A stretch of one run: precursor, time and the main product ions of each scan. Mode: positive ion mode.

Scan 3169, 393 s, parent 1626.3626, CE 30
814.6884 (5)
813.6834 (5)
185.0767 (6)
184.0733 (100)
124.9999 (5)
104.1070 (2)
98.9842 (1)
86.0964 (9)
71.0730 (1)

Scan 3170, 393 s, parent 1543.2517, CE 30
813.6873 (6)
304.2032 (2)
184.0735 (100)
124.9996 (5)
104.1068 (1)
86.0965 (7)

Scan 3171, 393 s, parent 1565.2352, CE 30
1146.2061 (4)
985.7290 (4)
836.6698 (93)
835.6672 (100)
777.5919 (42)
776.5934 (49)
713.0215 (4)
657.5775 (5)
653.6025 (48)
652.6005 (51)
304.2328 (12)
304.1931 (9)
202.0326 (4)
184.0736 (30)
151.0544 (4)
146.9819 (21)
86.0964 (25)
75.7340 (4)

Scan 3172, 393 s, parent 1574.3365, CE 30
788.6735 (5)
787.6696 (5)
185.0770 (5)
184.0734 (100)
124.9998 (5)
104.1067 (2)
86.0964 (9)

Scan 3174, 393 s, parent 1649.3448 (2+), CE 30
1649.3489 (32)
836.6691 (79)
835.6653 (91)
835.4825 (3)
777.5961 (59)
777.4412 (3)
776.5923 (72)
653.6039 (78)
652.7286 (2)
652.6005 (100)
612.6034 (5)
304.2000 (7)
198.0890 (6)
146.9820 (23)
92.8482 (3)
86.0965 (38)
72.5087 (2)
71.0730 (2)

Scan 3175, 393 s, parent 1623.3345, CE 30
836.6722 (78)
835.6669 (88)
810.6541 (80)
809.6484 (89)
809.4893 (9)
777.5936 (43)
776.5943 (54)
751.5848 (44)
750.5799 (69)
653.6056 (88)
652.6021 (94)
627.5873 (74)
626.5853 (100)
304.2013 (32)
184.0739 (58)
146.9820 (61)
86.0965 (86)
71.0728 (8)

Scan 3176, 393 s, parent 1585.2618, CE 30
787.6628 (6)
755.1594 (1)
713.5114 (1)
503.5464 (1)
489.1875 (1)
304.2252 (4)
304.1820 (2)
302.5553 (1)
271.8216 (1)
230.8538 (1)
192.4255 (1)
184.0734 (100)
142.8100 (1)
125.0000 (4)
86.1670 (1)
86.0967 (7)

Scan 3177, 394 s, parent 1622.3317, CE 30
1622.3080 (17)
1492.9244 (4)
835.6678 (100)
809.6509 (92)
776.5917 (52)
750.5788 (54)
652.6009 (88)
626.5844 (78)
613.9975 (3)
335.2590 (3)
304.2234 (6)
304.1889 (4)
229.3170 (3)
198.0882 (4)
184.0734 (28)
182.4224 (3)
146.9816 (33)
86.0964 (36)

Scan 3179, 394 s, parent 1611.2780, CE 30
814.6871 (5)
813.6889 (5)
304.2117 (2)
185.0767 (6)
184.0733 (100)
124.9998 (5)
86.0965 (9)

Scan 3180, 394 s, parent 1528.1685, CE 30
695.8765 (5)
658.5851 (100)
657.5827 (99)
463.9014 (5)
392.2911 (8)
340.2941 (9)
339.2893 (40)
304.2090 (27)
229.0071 (5)
109.1013 (6)
107.0859 (9)
97.1014 (6)
95.0855 (19)
93.0699 (7)
83.0859 (7)
81.0699 (19)
77.0931 (5)
71.0854 (5)

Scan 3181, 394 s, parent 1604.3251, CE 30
1604.3419 (3)
814.6788 (1)
813.6768 (2)
791.6366 (2)
790.6371 (2)
657.5817 (1)
304.2197 (2)
186.0776 (3)
185.0768 (12)
184.0734 (100)
124.9997 (6)
104.1068 (2)
98.9842 (2)
87.0997 (1)
86.0965 (11)

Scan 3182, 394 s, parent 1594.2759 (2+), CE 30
1572.6885 (3)
850.1783 (3)
836.6769 (3)
835.6621 (9)
814.6861 (5)
813.6801 (5)
710.8796 (4)
652.5966 (4)
618.3053 (2)
526.2037 (2)
375.4168 (2)
304.2258 (5)
277.4337 (2)
269.3876 (2)
185.0757 (2)
184.0735 (100)
86.0964 (5)
82.9182 (2)

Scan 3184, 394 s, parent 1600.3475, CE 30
814.6860 (2)
813.6859 (2)
788.6729 (2)
787.6680 (2)
198.0889 (1)
185.0768 (6)
184.0733 (100)
124.9999 (6)
104.1071 (2)
98.9842 (1)
86.0965 (10)
71.0731 (1)

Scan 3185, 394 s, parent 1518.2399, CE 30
788.6661 (3)
787.6556 (3)
713.5671 (3)
304.1973 (8)
185.0761 (6)
184.0734 (100)
145.7952 (2)
125.0000 (3)
86.0962 (6)
72.7364 (2)

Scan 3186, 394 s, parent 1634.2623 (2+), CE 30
836.6704 (100)
835.6657 (98)
777.5954 (55)
776.5952 (55)
653.6056 (56)
652.6013 (82)
384.3779 (6)
304.2309 (6)
304.1973 (9)
184.0738 (63)
158.1814 (4)
153.2644 (5)
146.9817 (19)
135.7355 (5)
122.6494 (4)
104.1070 (6)
86.0964 (34)

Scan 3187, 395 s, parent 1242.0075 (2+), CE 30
1649.3004 (4)
1648.3485 (3)
837.6803 (2)
836.6678 (33)
835.6664 (100)
777.5880 (22)
776.5930 (54)
653.6037 (28)
652.6007 (84)
304.2139 (10)
287.0761 (2)
175.0845 (2)
146.9821 (20)
92.8481 (3)
86.0964 (24)
71.0733 (3)

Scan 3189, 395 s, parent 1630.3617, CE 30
1630.3379 (4)
817.6439 (3)
816.6571 (3)
815.6872 (2)
814.6912 (4)
813.6845 (3)
304.2187 (1)
186.0779 (3)
185.0771 (12)
184.0734 (100)
124.9998 (8)
104.1067 (2)
98.9843 (1)
86.0965 (13)

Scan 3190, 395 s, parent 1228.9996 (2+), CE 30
1623.2764 (5)
1622.2762 (5)
836.6729 (45)
835.6653 (100)
810.6537 (22)
809.6517 (68)
777.5976 (33)
776.5909 (77)
751.5715 (16)
750.5728 (36)
653.6031 (43)
652.5997 (100)
627.5849 (14)
626.5881 (52)
476.8090 (5)
304.1956 (13)
146.9815 (39)
86.0965 (44)

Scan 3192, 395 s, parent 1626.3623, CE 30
814.6884 (5)
813.6853 (5)
198.0887 (1)
185.0768 (6)
184.0734 (100)
124.9999 (6)
104.1071 (2)
98.9842 (1)
86.0965 (10)

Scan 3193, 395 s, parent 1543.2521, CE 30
1468.7920 (1)
813.6792 (5)
681.2573 (1)
339.5598 (1)
304.2344 (2)
304.1936 (4)
184.0735 (100)
124.9998 (4)
86.0965 (7)

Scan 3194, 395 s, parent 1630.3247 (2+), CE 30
1630.3340 (12)
817.6510 (4)
816.6490 (3)
815.6879 (2)
814.6888 (4)
813.6876 (3)
809.6411 (1)
626.5826 (1)
304.1965 (1)
198.0891 (1)
186.0764 (3)
185.0769 (9)
184.0734 (100)
124.9999 (5)
104.1073 (2)
86.0965 (9)

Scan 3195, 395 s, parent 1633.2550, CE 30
1633.2784 (6)
1054.1062 (4)
835.6681 (91)
776.5895 (40)
652.6002 (71)
378.1807 (4)
304.2225 (17)
283.4073 (4)
185.0761 (6)
184.0734 (100)
146.9814 (21)
141.9467 (4)
89.4609 (4)
86.0964 (39)
79.6416 (4)
77.1314 (3)

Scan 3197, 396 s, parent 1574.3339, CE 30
788.6733 (6)
787.6683 (6)
304.1956 (1)
185.0770 (6)
184.0734 (100)
124.9998 (6)
104.1069 (2)
98.9841 (1)
86.0964 (10)

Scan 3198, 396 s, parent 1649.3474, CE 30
836.6693 (94)
836.4943 (4)
835.6659 (100)
777.5974 (45)
776.5904 (46)
653.6038 (50)
652.6016 (59)
613.6039 (2)
304.2123 (10)
198.0893 (4)
146.9818 (21)
92.9599 (3)
92.8540 (2)
92.8485 (2)
86.3961 (2)
86.0965 (33)
80.4188 (2)
71.0732 (7)

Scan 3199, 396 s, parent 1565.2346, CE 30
835.6656 (100)
809.6462 (15)
776.5919 (56)
750.5748 (19)
712.9329 (15)
652.6030 (78)
626.5883 (15)
361.4384 (10)
304.2069 (53)
298.7350 (9)
215.1609 (10)
184.0729 (22)
173.2826 (10)
146.9815 (22)
140.1302 (10)
96.4897 (10)
92.1466 (10)
86.0963 (22)

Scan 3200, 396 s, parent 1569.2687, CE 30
813.6741 (7)
773.0046 (3)
629.4032 (3)
404.8647 (3)
356.8937 (3)
350.2148 (4)
304.2253 (12)
184.0734 (100)
146.9805 (3)
86.0963 (11)
85.6156 (3)
78.9634 (3)

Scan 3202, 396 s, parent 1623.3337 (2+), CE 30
1623.3335 (65)
836.6707 (77)
835.6649 (94)
810.6516 (75)
809.6493 (90)
777.5955 (73)
776.5937 (84)
751.5818 (67)
750.5775 (96)
653.6025 (80)
652.6005 (100)
627.5893 (70)
626.5842 (87)
304.2236 (14)
198.0884 (19)
184.0732 (25)
146.9816 (46)
86.0965 (76)

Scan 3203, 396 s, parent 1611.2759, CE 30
1027.0034 (2)
836.6596 (3)
813.6510 (3)
809.6405 (5)
784.6792 (2)
750.5728 (8)
710.6854 (3)
652.6044 (3)
626.5823 (9)
509.4597 (2)
304.1945 (7)
184.0733 (100)
146.9822 (10)
134.2232 (2)
124.9995 (2)
87.6810 (2)
86.0964 (16)
72.4369 (2)

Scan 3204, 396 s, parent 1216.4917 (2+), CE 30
1371.7708 (5)
1200.1572 (5)
836.6637 (25)
835.6675 (56)
810.6549 (44)
809.6519 (100)
777.5951 (19)
776.5832 (40)
751.5854 (29)
750.5765 (83)
710.7592 (5)
653.6000 (19)
652.6004 (51)
627.5839 (24)
626.5842 (96)
304.2216 (17)
146.9813 (36)
86.0965 (52)

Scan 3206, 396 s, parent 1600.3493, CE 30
814.6824 (3)
813.6862 (3)
788.6703 (4)
787.6703 (3)
304.1963 (1)
185.0772 (5)
184.0734 (100)
124.9999 (6)
104.1070 (2)
98.9843 (1)
86.0965 (10)

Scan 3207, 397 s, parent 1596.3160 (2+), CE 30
1961.8854 (4)
1596.3146 (28)
1317.4491 (4)
1246.1156 (4)
809.6502 (100)
750.5767 (73)
713.7780 (3)
657.5790 (7)
652.5966 (5)
626.5858 (73)
481.9064 (3)
316.5756 (4)
307.9467 (3)
304.2014 (17)
198.0880 (6)
184.0734 (54)
146.9817 (18)
86.0962 (27)

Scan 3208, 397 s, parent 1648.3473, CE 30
1056.9164 (4)
896.6255 (4)
835.6680 (100)
835.5090 (5)
827.9055 (4)
776.5907 (46)
773.2639 (4)
710.8788 (4)
652.5999 (71)
343.5384 (3)
304.2049 (18)
274.0250 (4)
263.3661 (4)
184.0732 (7)
146.9822 (19)
87.4676 (4)
86.0964 (23)
80.7689 (4)

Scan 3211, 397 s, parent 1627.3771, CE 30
846.2380 (2)
842.9707 (1)
839.6182 (2)
814.6835 (6)
813.6698 (3)
810.6470 (3)
809.6451 (2)
652.5944 (1)
542.7126 (1)
323.4266 (1)
304.2236 (4)
235.3032 (1)
185.0771 (6)
184.0734 (100)
146.9818 (5)
124.9998 (2)
86.0966 (15)
77.7234 (1)

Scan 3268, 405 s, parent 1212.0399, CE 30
786.8080 (1)
617.6283 (2)
617.5111 (100)
617.3935 (1)
596.9064 (1)
304.2043 (6)
89.9053 (1)

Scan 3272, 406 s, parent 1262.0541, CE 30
868.2545 (5)
840.0250 (5)
710.7531 (6)
667.5265 (100)
617.5074 (6)
360.3007 (4)
349.6923 (4)
304.2151 (18)
103.8904 (4)
74.8767 (3)

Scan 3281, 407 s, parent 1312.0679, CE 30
723.6477 (6)
667.5264 (100)
633.3007 (6)
589.0330 (6)
341.0714 (5)
304.9073 (6)
304.2148 (28)
241.7363 (6)
92.1018 (5)

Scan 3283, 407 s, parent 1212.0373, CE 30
617.5110 (100)
617.3922 (1)
304.1930 (1)

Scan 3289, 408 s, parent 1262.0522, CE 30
895.0684 (2)
710.7313 (2)
667.5272 (100)
617.5001 (11)
304.2042 (7)
290.9001 (2)
285.7338 (2)
136.9083 (1)

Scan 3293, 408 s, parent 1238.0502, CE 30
694.8425 (6)
662.9960 (6)
643.5281 (100)
617.5092 (58)
493.5966 (5)
304.2269 (17)
304.1863 (9)
190.8709 (5)
188.0212 (5)

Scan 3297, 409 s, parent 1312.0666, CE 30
710.8821 (11)
667.5300 (100)
357.2101 (7)
343.1889 (7)
304.2021 (31)
136.8420 (7)
114.8654 (6)
88.9866 (7)
75.9428 (6)

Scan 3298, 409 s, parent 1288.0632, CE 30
937.4245 (10)
710.7802 (11)
667.5260 (100)
643.5222 (13)
304.2287 (15)
304.1955 (10)
133.1443 (9)

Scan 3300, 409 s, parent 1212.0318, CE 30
1002.2476 (2)
617.5016 (100)
616.5645 (21)
304.2032 (10)
285.2868 (3)

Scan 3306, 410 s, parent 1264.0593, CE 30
1250.5387 (5)
710.8094 (6)
668.5364 (7)
643.5248 (100)
642.5748 (5)
442.9813 (4)
385.3346 (4)
304.2180 (20)
291.1711 (4)
231.2139 (4)
149.1822 (4)

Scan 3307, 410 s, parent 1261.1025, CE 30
1199.3817 (5)
712.7313 (9)
667.5251 (77)
616.5637 (100)
596.7220 (4)
541.6293 (5)
321.6509 (4)
304.2261 (16)
283.7083 (4)
272.1665 (4)
228.0678 (4)
178.1598 (4)
107.0126 (4)

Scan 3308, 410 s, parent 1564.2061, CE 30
713.5494 (9)
393.2936 (8)
392.3260 (25)
392.2829 (15)
391.3214 (100)
314.1231 (6)
304.2058 (34)
294.3161 (9)
121.1007 (8)
95.0853 (9)
93.0698 (10)
81.0697 (20)

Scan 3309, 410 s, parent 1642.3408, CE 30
1322.7523 (5)
833.6675 (100)
832.6602 (93)
371.6878 (4)
304.2124 (21)
198.6020 (4)
194.1050 (5)
129.7543 (4)
128.9964 (4)
103.0358 (4)

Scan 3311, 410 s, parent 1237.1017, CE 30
1046.8359 (1)
1024.8170 (2)
939.0007 (2)
900.3846 (2)
713.0092 (2)
643.5232 (19)
642.5799 (6)
616.5637 (100)
550.7057 (2)
304.1951 (7)
78.0994 (1)

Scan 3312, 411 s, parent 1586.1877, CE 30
805.5891 (100)
804.5881 (98)
762.5461 (48)
761.5425 (21)
639.4929 (11)
416.3463 (11)
391.6543 (11)
304.2226 (52)
304.1852 (11)
164.0078 (57)
151.7085 (10)
120.9659 (57)
119.6836 (10)
96.5715 (11)
96.5636 (12)
94.3698 (10)
76.1608 (10)

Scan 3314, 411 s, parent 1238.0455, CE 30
949.6271 (4)
821.7158 (4)
757.9416 (4)
644.5306 (14)
643.5258 (83)
617.5760 (94)
616.5635 (100)
373.3369 (3)
304.2070 (12)
258.7506 (3)

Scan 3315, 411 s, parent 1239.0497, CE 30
729.1809 (6)
645.5422 (6)
644.5287 (78)
643.5282 (72)
618.5821 (44)
617.5778 (100)
616.5680 (48)
514.6186 (6)
304.2327 (11)
304.1923 (14)
221.2345 (6)

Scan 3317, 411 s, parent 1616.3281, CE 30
833.6644 (89)
832.6620 (100)
807.6499 (70)
806.6498 (76)
304.2065 (30)
149.4316 (5)
148.4163 (6)
123.1212 (5)
120.6885 (5)

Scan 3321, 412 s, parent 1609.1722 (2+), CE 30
1737.6646 (4)
885.7342 (4)
827.5721 (89)
826.5681 (100)
804.5778 (5)
710.9310 (5)
380.8073 (4)
352.1960 (4)
304.4080 (4)
304.2253 (7)
185.9910 (3)
167.9798 (16)
80.5473 (4)
72.2716 (3)

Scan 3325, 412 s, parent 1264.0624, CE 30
910.8934 (2)
843.0018 (2)
643.5253 (100)
642.5779 (9)
304.2287 (5)
304.1898 (4)
95.0994 (2)

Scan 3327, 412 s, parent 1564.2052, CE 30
782.5976 (9)
641.5926 (12)
392.2917 (37)
391.3792 (2)
391.3206 (100)
307.3003 (3)
304.2266 (3)
294.3144 (12)
135.1167 (3)
121.1011 (7)
109.1011 (5)
107.0859 (3)
95.0853 (13)
93.0701 (7)
91.0545 (2)
83.0858 (3)
81.0699 (14)
79.0544 (6)

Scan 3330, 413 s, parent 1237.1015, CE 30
983.5077 (2)
710.6799 (1)
643.5250 (18)
642.5782 (5)
616.5635 (100)
526.5139 (2)
466.5371 (1)
304.1911 (3)
166.9047 (1)
137.1092 (1)
84.9357 (1)

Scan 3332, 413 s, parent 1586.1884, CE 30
1371.3657 (8)
1269.4915 (9)
805.5912 (91)
804.5848 (100)
762.5452 (31)
761.5449 (39)
664.5714 (13)
628.4664 (9)
493.2698 (9)
307.2981 (10)
304.1924 (24)
269.9467 (9)
184.8901 (8)
168.2585 (8)
164.0086 (60)
120.9659 (73)
71.7165 (8)

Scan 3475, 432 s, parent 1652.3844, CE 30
838.6845 (100)
837.6816 (93)
779.6149 (47)
778.6076 (64)
691.5242 (4)
655.6191 (54)
654.6167 (78)
654.5153 (5)
590.3323 (4)
335.4525 (3)
304.1952 (15)
266.8802 (3)
253.5701 (3)
146.9818 (29)
86.0965 (41)
79.6245 (3)
75.9269 (3)
71.0732 (3)

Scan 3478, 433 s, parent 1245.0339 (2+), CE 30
1653.3918 (4)
1652.3562 (3)
838.6835 (37)
837.6815 (100)
779.6129 (34)
778.6070 (77)
713.3384 (4)
668.9566 (3)
655.6201 (33)
654.6163 (96)
654.4982 (4)
632.6229 (3)
523.3754 (3)
304.1925 (10)
285.3372 (3)
146.9818 (27)
86.0965 (39)
72.7322 (3)

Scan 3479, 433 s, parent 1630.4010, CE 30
816.6942 (5)
815.6929 (5)
304.2311 (1)
304.1953 (3)
185.0765 (5)
184.0732 (100)
124.9996 (10)
104.1071 (2)
86.0964 (12)
71.0728 (1)

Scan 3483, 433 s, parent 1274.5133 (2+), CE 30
1711.3198 (6)
1710.2893 (4)
1661.3779 (3)
1587.3048 (3)
1509.2820 (3)
895.6479 (4)
838.6872 (37)
837.6842 (100)
779.6143 (28)
778.6077 (72)
655.6141 (29)
654.6160 (88)
597.9125 (3)
304.2002 (15)
275.5943 (3)
146.9826 (24)
86.1013 (4)
86.0967 (27)

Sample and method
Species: Homo sapiens
Acquired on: Thermo Q Exactive HF hybrid Orbitrap
Mass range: highmz
Genotype: HADHA mutant
Treatment: fatty acid supplementation
Method: reversed phase C18, positive mode
Material: iPSC-derived cardiomyocytes
Time: 12 days
Project: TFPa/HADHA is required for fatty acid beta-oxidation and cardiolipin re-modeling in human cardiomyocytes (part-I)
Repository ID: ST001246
